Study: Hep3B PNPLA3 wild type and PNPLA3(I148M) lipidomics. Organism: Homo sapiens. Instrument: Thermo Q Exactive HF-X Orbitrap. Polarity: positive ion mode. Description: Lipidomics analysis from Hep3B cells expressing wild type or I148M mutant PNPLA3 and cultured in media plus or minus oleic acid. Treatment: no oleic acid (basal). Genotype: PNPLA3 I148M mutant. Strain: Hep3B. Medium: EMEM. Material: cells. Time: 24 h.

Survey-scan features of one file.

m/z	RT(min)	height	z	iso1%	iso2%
729.6591	21.89	2.3e6	1	53	-
1996.8513	21.89	1.1e6	-	-	-
1008.8955	21.91	4.5e6	1	74	-
1906.8059	21.91	1.9e6	1	65	-
864.8379	21.91	9.8e5	-	-	-
1010.9096	21.92	6.0e6	-	-	-
1281.2183	21.92	2.4e6	1	112	41
838.8207	21.92	1.3e6	1	49	-
991.8644	21.94	3.7e6	1	74	24
1036.9253	21.94	2.8e6	1	72	-
1042.9351	21.94	1.7e6	1	76	-
961.8079	21.94	1.7e6	-	-	-
1007.8417	21.94	1.1e6	-	-	-
1930.7770	21.94	9.7e5	-	-	-
1946.8439	21.94	6.8e5	1	139	-
637.6237	21.94	6.4e5	-	-	-
603.5343	21.94	6.1e5	-	-	-
371.3152	21.94	5.6e5	-	-	-
1016.9204	21.95	6.6e6	1	62	27
687.6298	21.95	4.7e6	1	36	-
981.8225	21.95	3.9e6	1	56	20
577.5186	21.95	2.6e6	1	30	-
1014.9294	21.95	2.3e6	-	-	-
1002.9423	21.95	1.8e6	1	63	-
1903.7566	21.95	1.6e6	1	107	-
962.0130	21.95	1.3e6	-	-	-
969.6670	21.95	1.0e6	-	-	-
952.2420	21.95	9.8e5	-	-	-
1001.9221	21.95	9.2e5	-	-	-
953.2331	21.95	6.9e5	-	-	-
970.6835	21.95	6.5e5	-	-	-
397.3825	21.95	6.5e5	-	-	-
1310.2517	21.97	2.5e6	-	-	-
371.3683	21.97	1.3e6	-	-	-
1599.4941	21.97	1.1e6	1	85	53
1300.1899	21.97	9.8e5	1	71	-
659.5988	21.97	6.8e5	-	-	-
670.6499	21.97	5.3e5	-	-	-
1295.2337	21.98	6.2e6	1	100	45
661.6125	21.98	5.2e6	1	48	-
1335.2651	21.98	1.6e6	1	70	52
1935.8422	21.98	1.4e6	-	-	-
656.6339	21.98	1.2e6	1	42	-
1278.2077	21.98	1.2e6	1	93	61
1877.7442	21.98	9.9e5	1	146	-
1573.4793	21.98	7.1e5	1	135	82
640.5853	21.98	6.2e5	-	-	-
1305.2270	21.98	5.8e5	-	-	-
442.3371	21.98	5.1e5	-	-	-
1321.2497	22.00	7.0e6	1	96	46
990.9050	22.00	5.3e6	1	65	25
955.8083	22.00	3.0e6	1	67	33
551.5031	22.00	2.3e6	1	47	-
684.6118	22.00	2.0e6	-	-	-
1347.2659	22.00	2.0e6	1	134	65
668.6167	22.00	1.7e6	-	-	-
1853.7319	22.00	1.0e6	1	41	-
633.5814	22.00	9.8e5	1	54	-
352.2456	22.00	8.8e5	-	-	-
1326.2039	22.00	8.5e5	1	87	-
639.5822	22.00	7.9e5	-	-	-
760.6930	22.00	7.9e5	-	-	-
1000.9103	22.00	7.9e5	-	-	-
1959.8498	22.00	7.7e5	1	179	-
943.2939	22.00	6.8e5	-	-	-
233.7156	22.00	5.1e5	-	-	-
246.2426	22.00	5.1e5	-	-	-
877.8041	22.00	5.0e5	-	-	-
1011.9132	22.01	4.7e6	-	-	-
777.6511	22.01	2.1e6	1	53	-
1411.2951	22.01	1.5e6	1	124	62
658.5960	22.01	1.5e6	-	-	-
1437.3106	22.01	1.3e6	1	121	74
605.5496	22.01	1.0e6	1	41	-
935.9717	22.01	7.8e5	-	-	-
565.5665	22.01	7.4e5	1	51	-
1715.5596	22.01	6.3e5	1	100	69
702.5379	22.03	9.3e5	-	-	-
1689.5386	22.03	8.4e5	1	121	96
793.6251	22.03	7.2e5	-	-	-
383.3305	22.03	7.1e5	-	-	-
231.0933	22.03	5.7e5	-	-	-
717.6129	22.04	8.0e5	-	-	-
290.2688	22.04	5.6e5	-	-	-
803.6671	22.04	5.3e5	-	-	-
666.6583	22.06	1.9e6	-	-	-
1851.7244	22.06	9.1e5	1	140	-
703.6542	22.06	8.4e5	-	-	-
204.0979	22.06	7.7e5	-	-	-
746.5622	22.06	7.7e5	-	-	-
926.5759	22.06	7.2e5	-	-	-
504.0407	22.06	7.1e5	-	-	-
689.6420	22.06	7.0e5	-	-	-
850.7851	22.06	7.0e5	-	-	-
824.7693	22.06	6.9e5	-	-	-
734.6800	22.06	6.8e5	1	56	-
876.8011	22.06	6.4e5	-	-	-
927.5668	22.06	5.2e5	-	-	-
969.8892	22.06	5.0e5	-	-	-
944.3105	22.06	5.0e5	-	-	-
